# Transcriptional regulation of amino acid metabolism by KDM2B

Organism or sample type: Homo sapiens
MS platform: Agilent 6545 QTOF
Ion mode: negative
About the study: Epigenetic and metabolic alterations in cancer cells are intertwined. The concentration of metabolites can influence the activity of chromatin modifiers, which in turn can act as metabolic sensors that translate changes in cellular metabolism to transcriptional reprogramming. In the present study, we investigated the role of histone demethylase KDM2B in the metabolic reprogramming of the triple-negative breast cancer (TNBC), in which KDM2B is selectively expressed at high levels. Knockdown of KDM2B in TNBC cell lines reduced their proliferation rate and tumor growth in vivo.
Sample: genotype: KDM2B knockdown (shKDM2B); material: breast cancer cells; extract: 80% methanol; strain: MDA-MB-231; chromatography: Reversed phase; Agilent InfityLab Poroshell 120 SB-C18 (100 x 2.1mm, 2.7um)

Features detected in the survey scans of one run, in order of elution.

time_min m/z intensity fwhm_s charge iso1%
18.78 364.068 8.0e4 32 - -
18.78 351.048 7.4e4 30 - -
18.78 347.052 5.4e4 12 - -
18.78 401.049 5.4e4 21 - -
18.78 416.060 5.2e4 26 - -
18.78 110.984 4.9e4 19 - -
18.78 324.056 4.3e4 33 - -
18.79 280.048 2.9e5 39 - -
18.79 358.038 4.6e4 34 - -
18.80 178.017 3.4e5 34 - -
18.80 149.023 2.4e5 39 - -
18.80 350.052 1.3e5 43 - -
18.80 348.059 6.9e4 30 - -
18.81 259.049 1.7e5 20 - -
18.81 303.056 1.1e5 41 - -
18.81 238.995 5.0e4 34 - -
18.82 208.045 5.4e4 26 - -
18.83 173.027 2.5e5 24 - -
18.83 196.985 7.0e4 41 - -
18.85 194.030 1.1e5 29 - -
18.85 146.011 5.3e4 18 - -
18.85 402.045 5.1e4 37 - -
18.85 400.052 4.2e4 23 - -
18.86 332.042 1.4e5 42 - -
18.86 222.025 9.3e4 28 - -
18.87 279.053 1.6e5 31 - -
18.87 207.018 1.6e5 10 - -
18.87 357.042 5.0e4 26 - -
18.89 134.864 4.5e4 32 - -
18.90 195.026 9.9e4 17 - -
18.90 330.048 7.1e4 33 - -
18.90 287.039 6.2e4 28 - -
18.91 288.034 8.8e4 25 - -
18.91 238.037 6.3e4 30 - -
18.92 132.867 7.7e4 38 - -
18.93 331.046 1.2e5 41 - -
18.94 375.052 3.8e4 20 - -
19.00 290.436 4.1e4 13 - -
19.01 188.932 6.0e4 39 - -
19.02 222.984 8.2e4 25 - -
